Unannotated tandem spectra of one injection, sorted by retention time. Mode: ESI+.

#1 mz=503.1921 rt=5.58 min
(93.0712 5); (99.0451 6); (105.0352 14); (106.0746 3); (109.0655 3); (109.1026 3); (111.0450 3); (125.0582 4); (125.0967 3); (137.1011 3);
(148.9518 3); (149.0617 100); (149.0950 3); (150.0648 11); (151.0629 5); (163.0788 6); (173.1147 3); (185.0781 3); (193.0872 18); (194.0892 4);
(199.0980 3); (202.0144 3); (217.1420 5); (227.1277 4); (279.2417 3); (293.1044 20); (294.1082 7); (297.2140 5); (311.2180 4); (328.1342 3);
(337.1305 15); (342.2703 3); (349.1767 3); (485.3203 6); (485.3517 4); (501.2907 5)

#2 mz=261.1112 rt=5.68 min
(95.0897 7); (105.0308 7); (109.1032 6); (119.0845 8); (122.9506 5); (123.0821 8); (135.1203 7); (137.0962 6); (145.0976 4); (146.1074 5);
(154.8161 5); (160.1242 9); (162.0897 6); (163.1213 6); (167.1045 6); (173.1128 4); (176.1046 5); (177.1111 7); (188.1508 7); (191.1428 11);
(199.1116 5); (202.1271 5); (202.1666 7); (209.1506 5); (225.1176 6); (225.1504 12); (225.1850 6); (225.9415 5); (228.1610 9); (233.2272 5);
(234.1936 6); (242.1542 4); (243.1868 5); (244.2156 6); (251.0913 6); (261.1099 100)

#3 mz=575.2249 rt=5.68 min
(143.1065 4); (171.1051 4); (227.1315 6); (228.1326 6); (243.1622 5); (245.1411 5); (261.1120 48); (262.1141 8); (263.1253 5); (267.0518 5);
(277.1394 4); (295.1884 4); (295.2290 4); (313.2769 22); (314.2759 4); (335.2182 4); (337.1069 100); (337.1576 5); (337.2368 5); (338.1102 15);
(338.1504 4); (339.1164 4); (365.1360 6); (369.2320 6); (381.2727 4); (387.2305 4); (413.2255 4); (415.2012 3); (537.3377 4); (557.3395 7);
(558.3386 6); (559.3777 4); (572.3683 4); (573.3181 10); (573.3373 7); (573.3474 6)

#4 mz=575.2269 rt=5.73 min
(101.0602 4); (111.0871 4); (149.0638 10); (173.1082 4); (174.1140 5); (206.1648 4); (217.1464 4); (233.1188 5); (245.1413 5); (253.0932 4);
(261.1122 45); (261.1510 7); (262.1165 14); (263.1259 6); (267.1795 4); (271.2041 4); (313.2715 6); (337.1071 100); (338.1125 27); (357.2693 5);
(365.1405 4); (368.2256 4); (369.2242 5); (383.2056 4); (387.2906 6); (390.3047 5); (391.2007 4); (429.2042 5); (437.2058 8); (537.3313 5);
(539.3567 6); (540.3882 4); (541.3262 4); (557.3370 11); (572.3651 6); (573.4346 4)

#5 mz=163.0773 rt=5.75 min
(99.1189 11); (105.0348 58); (106.0376 10); (119.0514 12); (127.0790 15); (129.9646 10); (138.9599 15); (145.0546 12); (163.0769 100)

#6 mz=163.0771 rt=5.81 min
(76.0941 3); (79.8981 3); (95.0491 5); (97.8642 5); (105.0348 44); (105.0757 3); (105.8473 2); (106.0397 5); (106.9464 1); (119.0868 2);
(121.0668 3); (123.8340 4); (130.0327 4); (136.1228 3); (157.1575 2); (158.7990 5); (163.0767 100)

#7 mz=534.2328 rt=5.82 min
(105.0350 5); (121.0646 4); (127.0712 4); (149.0617 100); (150.0663 15); (151.0699 6); (161.1401 4); (163.0783 5); (171.1058 4); (176.9605 4);
(193.0880 25); (194.0878 9); (201.1444 4); (215.1527 4); (231.2130 4); (249.1424 5); (253.1368 5); (253.2633 4); (254.1530 4); (259.1271 4);
(261.1106 8); (303.2010 4); (307.1188 44); (308.1276 5); (351.1442 13); (352.1517 8); (390.2527 4); (412.1817 4); (479.3518 4); (497.3499 6);
(515.3621 4); (517.2100 6); (531.3237 4); (532.2887 8); (532.3505 5); (534.2322 6)

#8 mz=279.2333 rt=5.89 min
(79.0547 36); (81.0723 48); (91.0542 57); (93.0718 59); (95.0855 47); (109.0677 37); (109.1026 52); (110.1087 32); (111.1164 29); (121.1016 35);
(123.1183 44); (133.1019 30); (137.1548 33); (147.1183 34); (149.0969 62); (151.1484 48); (159.1218 61); (163.1489 32); (167.1119 33); (180.1563 37);
(191.0862 39); (195.1389 32); (197.1174 35); (205.0690 53); (207.0665 31); (209.1800 32); (211.0616 29); (233.2288 47); (240.0530 31); (243.2068 50);
(251.0322 29); (251.0695 29); (261.2292 43); (263.1649 34); (269.0836 41); (279.2340 100)

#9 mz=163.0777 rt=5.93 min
(105.0354 69); (106.0374 6); (163.0777 100)

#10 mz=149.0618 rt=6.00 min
(105.0338 30); (105.0555 4); (120.0913 4); (123.0942 5); (149.0615 100)

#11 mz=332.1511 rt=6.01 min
(103.9885 2); (105.0341 12); (113.1011 2); (113.9907 2); (131.0845 3); (139.0938 2); (139.1149 2); (149.0211 2); (149.0616 100); (150.0637 19);
(185.0557 2); (189.1150 2); (191.1131 2); (201.1465 2); (209.0620 3); (212.0879 2); (234.0725 2); (240.2438 2); (254.2137 3); (261.2245 2);
(264.2436 2); (271.2267 3); (275.1776 2); (277.2156 2); (298.1655 3); (312.2255 2); (313.2787 2); (314.2379 2); (315.1104 3); (320.6767 2);
(330.3350 3)

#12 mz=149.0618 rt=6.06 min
(104.1062 16); (105.0343 70); (107.0515 3); (116.1209 7); (149.0613 100)

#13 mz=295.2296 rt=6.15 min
(79.0584 3); (91.0547 4); (93.0709 5); (95.0506 7); (95.0878 3); (97.0673 3); (97.1007 3); (99.0827 5); (105.0705 3); (107.0892 5);
(109.1032 3); (113.0974 3); (119.0872 4); (123.1176 3); (133.1041 4); (135.1174 7); (147.1173 4); (149.1339 3); (151.1125 18); (153.0937 4);
(161.1345 5); (163.1507 3); (165.1293 3); (167.1060 3); (175.1496 3); (179.1435 9); (189.1280 3); (193.1266 3); (195.1384 4); (231.2109 4);
(241.1978 4); (249.2237 7); (259.2098 3); (277.2189 100); (278.2217 21); (295.2284 19)

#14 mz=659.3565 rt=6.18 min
(118.0847 5); (122.0708 3); (133.0879 11); (161.0957 4); (163.0762 6); (164.0764 4); (165.0902 3); (213.1314 3); (247.1450 3); (254.1516 4);
(259.1692 3); (277.1770 3); (282.1844 3); (283.2941 3); (297.2484 4); (308.1853 4); (315.1927 4); (317.2119 6); (318.2075 4); (319.2219 4);
(325.2744 3); (344.1673 3); (356.0563 3); (361.2401 3); (365.1391 100); (366.1409 12); (367.1420 5); (417.3197 4); (435.3294 3); (451.3230 3);
(469.3291 5); (540.3599 3); (642.4373 3); (643.4087 3); (656.4241 3); (659.3664 5)

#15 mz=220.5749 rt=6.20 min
(91.0571 14); (105.0341 100); (106.0359 19); (107.0863 19); (116.9125 6); (123.0147 18); (123.1206 17); (135.1183 21); (149.1266 22); (160.9985 14);
(161.9938 12); (163.0727 14); (175.1513 14); (179.0023 34); (194.0951 14); (197.0120 19); (197.0417 19); (209.0678 53); (209.1165 16); (210.1151 6);
(210.9371 6); (212.9861 5); (215.0187 15); (216.0256 14); (218.0668 15)

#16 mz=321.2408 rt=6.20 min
(91.0557 18); (95.0866 17); (97.0695 11); (97.1008 10); (123.1184 11); (137.1453 9); (139.0843 9); (142.1273 11); (147.1160 12); (149.0901 10);
(151.0968 12); (151.1140 17); (151.1555 11); (153.1293 9); (158.0985 9); (163.0750 9); (165.1314 9); (165.1718 10); (167.0831 12); (167.1464 17);
(169.1217 18); (175.1500 14); (180.1481 10); (193.1740 13); (195.1405 13); (204.1702 9); (243.1765 9); (263.2406 28); (281.2508 19); (284.7679 9);
(284.9826 11); (294.1696 11); (302.0911 11); (305.1496 10); (319.2202 11); (321.2415 100)

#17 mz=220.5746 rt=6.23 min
(105.0356 100); (110.9508 18); (111.0471 2); (119.0522 11); (121.1031 20); (132.9573 23); (135.0859 21); (137.1360 25); (148.1088 31); (149.1290 19);
(161.1373 14); (162.1381 8); (163.0758 44); (164.9624 21); (179.0042 14); (180.0041 16); (182.9763 23); (182.9981 10); (184.1346 11); (186.9180 33);
(194.9768 17); (197.0139 16); (198.0168 15); (203.1887 19); (204.9663 11); (209.0691 61); (210.1411 18); (212.9862 20); (215.0241 27); (218.0697 19);
(219.0336 31)

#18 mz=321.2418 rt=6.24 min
(85.1032 7); (93.0732 8); (97.1029 13); (98.1084 6); (99.0815 6); (100.1270 9); (106.0706 7); (109.0640 7); (109.1014 7); (111.1208 15);
(113.1455 6); (123.1141 7); (125.0960 7); (133.1018 6); (141.1291 7); (151.1141 8); (158.0661 8); (158.1236 8); (161.1330 10); (163.1522 9);
(167.1424 6); (169.1236 8); (183.8975 8); (185.1576 11); (193.1217 8); (197.1201 8); (245.2275 13); (256.2143 7); (263.2378 15); (281.2169 7);
(281.2492 20); (282.2527 7); (283.9235 7); (300.1563 8); (319.2119 7); (321.2421 100)

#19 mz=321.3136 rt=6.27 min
(79.0776 6); (81.0951 6); (97.1252 14); (105.0565 6); (119.1154 7); (125.1613 15); (129.1204 7); (139.1460 6); (145.1327 6); (151.1307 10);
(151.1478 7); (163.1836 13); (165.1705 6); (166.1633 6); (171.1513 7); (192.1465 7); (207.1841 8); (211.2147 7); (219.2622 8); (222.2544 9);
(243.2136 9); (254.2102 7); (263.2966 12); (270.2143 6); (278.1906 7); (279.2760 7); (281.3149 32); (287.0942 8); (299.3696 7); (299.7240 11);
(301.1678 8); (304.2636 15); (305.2562 7); (305.3291 7); (319.2966 14); (321.3143 100)

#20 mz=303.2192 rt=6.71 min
(89.0252 44); (145.0888 100); (146.0919 6); (159.1381 2); (201.1509 32); (202.1537 4); (219.1596 4); (303.2177 2)

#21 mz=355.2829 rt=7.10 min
(97.0461 3); (109.1056 3); (113.0736 3); (123.0435 3); (126.1030 3); (135.0791 3); (149.1364 3); (163.1142 3); (163.1522 3); (165.1004 3);
(171.1391 3); (185.1585 3); (190.1278 3); (203.1236 3); (207.1751 3); (209.0218 4); (217.1023 4); (225.0786 3); (235.0925 3); (246.8358 3);
(261.2213 3); (263.2379 3); (265.2560 3); (279.2686 3); (292.1176 3); (313.2902 6); (331.3043 23); (332.3053 9); (338.2906 3); (341.2071 3);
(349.3144 3); (353.0876 3); (353.1889 3); (353.2188 3); (353.2663 3); (355.2823 100)

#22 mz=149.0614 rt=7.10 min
(105.0344 36); (131.1186 1); (149.0619 100)

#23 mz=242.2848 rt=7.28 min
(85.1012 9); (99.1211 9); (101.0641 13); (109.0869 13); (125.0605 10); (135.1138 9); (139.1454 8); (186.0848 13); (197.8240 6); (202.9764 7);
(207.1351 9); (209.1110 4); (210.1413 8); (220.9000 8); (223.2046 8); (224.2065 10); (225.0198 8); (226.1155 9); (226.1457 11); (229.9789 2);
(242.2865 100)

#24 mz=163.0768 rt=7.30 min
(105.0328 33); (117.9789 16); (121.0451 24); (143.9986 20); (163.0759 100)

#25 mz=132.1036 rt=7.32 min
(86.0978 100); (86.1165 33); (87.0969 16); (97.0070 22); (111.0188 23); (113.9653 20); (115.9431 24); (118.9678 18); (120.0304 27); (132.1035 95)

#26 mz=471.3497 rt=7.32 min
(87.0468 11); (109.0994 19); (115.0789 13); (125.0627 12); (129.0917 11); (132.0696 11); (133.0878 14); (135.1154 10); (143.1555 10); (151.0824 11);
(172.0688 14); (177.1620 11); (191.1819 11); (205.1317 11); (227.1270 13); (231.1742 13); (233.0792 23); (234.0817 16); (255.1750 11); (256.1858 11);
(261.1156 38); (262.1085 16); (283.1136 11); (313.2733 13); (341.2963 10); (384.3559 14); (411.3252 17); (412.3344 10); (433.3362 13); (436.3124 12);
(440.3701 11); (453.3293 13); (454.3553 14); (455.3468 25); (456.3430 19); (471.3537 100)

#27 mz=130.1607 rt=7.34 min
(84.9345 10); (86.1026 21); (111.1018 7); (112.0172 10); (113.9675 11); (115.9625 7); (125.9558 7); (130.1613 100)

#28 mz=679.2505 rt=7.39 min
(108.0852 9); (121.1042 8); (157.1000 7); (163.0789 8); (165.0673 9); (174.1375 8); (180.0763 8); (198.1010 7); (201.0214 7); (205.1146 8);
(257.1762 7); (260.1687 7); (281.1303 7); (301.1973 7); (320.2427 9); (325.1992 9); (337.1053 47); (337.1509 10); (338.1110 15); (339.1927 7);
(365.1366 100); (366.1429 32); (367.1506 7); (367.1924 7); (423.2737 7); (453.3415 7); (467.3517 9); (478.9786 10); (487.2451 8); (498.3119 8);
(498.3563 10); (595.4268 7); (642.4250 8); (650.4294 7); (676.7639 8); (677.4791 38)

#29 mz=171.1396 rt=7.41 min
(124.0865 23); (125.1116 9); (130.0623 35); (153.0933 27); (171.1390 100)

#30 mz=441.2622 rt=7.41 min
(99.0835 19); (133.0911 20); (135.0814 17); (137.1326 17); (148.1258 18); (159.1200 17); (163.1501 17); (175.1555 16); (178.1077 17); (183.0439 27);
(189.1577 18); (193.1659 26); (199.1492 27); (233.0780 52); (245.0744 17); (253.2574 16); (265.1459 20); (266.1859 17); (267.1760 22); (271.1548 16);
(283.2607 17); (308.1539 17); (309.3170 16); (313.2749 28); (321.1540 16); (338.2906 17); (340.2788 24); (414.2878 20); (421.3438 27); (423.3277 17);
(424.3376 17); (427.3156 31); (427.7061 19); (434.2013 19); (439.3262 17); (441.2610 100)

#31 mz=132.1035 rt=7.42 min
(86.0987 74); (87.0969 17); (88.0046 14); (102.9573 17); (109.0246 14); (112.0234 20); (113.9632 11); (115.9602 17); (116.9706 13); (132.1034 100)

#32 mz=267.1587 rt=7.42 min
(85.1012 14); (97.1029 12); (99.0479 11); (105.0738 11); (125.0938 8); (127.0781 4); (145.1051 14); (146.9355 17); (163.1497 10); (171.1105 14);
(174.1532 11); (178.9363 1); (194.1341 3); (207.1151 8); (212.1401 11); (215.0190 12); (216.1222 9); (222.2019 7); (223.1184 5); (225.2256 14);
(231.1651 7); (233.1186 9); (233.1884 9); (248.1617 2); (249.2025 11); (251.1550 8); (251.1991 11); (251.2400 7); (259.7615 8); (265.2560 13);
(267.1593 100)

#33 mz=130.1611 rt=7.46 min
(80.0442 15); (83.0871 16); (84.9456 15); (87.0452 15); (113.0295 14); (113.1247 21); (130.1605 100)

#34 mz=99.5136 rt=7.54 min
(90.0075 100); (97.0090 91)

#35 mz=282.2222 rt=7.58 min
(81.0735 26); (85.0278 27); (85.0645 22); (85.1030 21); (89.0594 20); (102.9876 16); (105.0310 16); (105.0738 17); (111.1205 16); (125.0949 15);
(135.1161 19); (139.1102 19); (153.1245 26); (155.1061 16); (161.1298 25); (163.0354 18); (163.1497 18); (165.1642 29); (187.0268 12); (191.0691 24);
(191.8971 9); (193.1658 20); (203.0528 17); (211.1423 22); (212.1313 22); (221.0743 12); (245.2257 17); (247.1294 24); (264.2403 12); (265.1653 9);
(265.2138 17); (267.8685 8); (282.2223 100)

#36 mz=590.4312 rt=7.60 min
(99.0795 24); (100.0832 44); (101.0201 24); (108.0865 55); (115.0735 24); (116.0779 23); (117.0901 47); (134.0920 27); (137.1084 44); (161.0970 24);
(175.0961 24); (175.1337 71); (176.1156 31); (204.1547 46); (205.1628 24); (233.0747 28); (265.1587 27); (291.2137 26); (292.2195 25); (301.2592 28);
(317.1668 35); (338.1119 24); (349.2697 25); (353.0730 26); (407.3036 24); (411.3640 74); (412.3691 100); (413.3656 28); (431.3379 24); (441.3214 26);
(483.8194 24); (492.2817 31); (518.3214 24); (522.2389 24); (555.3929 29); (569.3885 26)

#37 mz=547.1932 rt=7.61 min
(89.0613 10); (105.0677 13); (109.1014 10); (121.1063 12); (157.1278 12); (196.1249 10); (197.1228 11); (214.1802 10); (222.0951 10); (223.0645 11);
(225.1628 11); (233.0808 41); (238.1286 10); (241.1010 11); (251.0572 21); (254.1407 11); (264.2079 11); (271.0204 10); (272.2490 11); (275.1562 11);
(314.2801 10); (332.2629 10); (337.1071 100); (338.1056 37); (341.2290 13); (381.1915 11); (381.3163 11); (381.7239 12); (421.2637 11); (423.1507 11);
(425.2510 10); (429.2901 11); (430.2296 11); (511.3956 11); (545.3497 11); (545.3990 41)

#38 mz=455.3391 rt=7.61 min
(121.1035 53); (123.1198 47); (125.1316 46); (127.0355 44); (133.1047 40); (137.1012 44); (141.0936 46); (151.1499 54); (155.0169 41); (173.1368 52);
(199.1486 47); (202.1049 52); (205.1599 44); (205.1913 41); (221.1363 41); (240.2407 42); (243.1704 51); (247.0918 56); (251.1391 42); (280.1477 45);
(287.1749 51); (295.2686 48); (311.1936 41); (311.3023 45); (313.3082 40); (323.2626 49); (325.2635 47); (367.3380 74); (383.3140 43); (391.3398 40);
(407.3336 42); (437.3511 41); (438.3484 41); (449.2661 58); (453.3347 89); (455.3388 100)

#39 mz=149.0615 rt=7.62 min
(105.0349 40); (116.9706 6); (128.8275 10); (149.0615 100)

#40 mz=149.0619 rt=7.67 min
(91.0478 8); (97.0736 2); (105.0342 25); (117.9898 8); (149.0614 100)

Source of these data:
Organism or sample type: Homo sapiens
Acquired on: maXis
Preparation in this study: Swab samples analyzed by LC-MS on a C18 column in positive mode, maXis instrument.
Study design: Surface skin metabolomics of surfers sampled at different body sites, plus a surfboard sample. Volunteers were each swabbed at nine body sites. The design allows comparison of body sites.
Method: C18 column, positive mode, maXis
Material: swab, mouth
Study: Surferbiome London
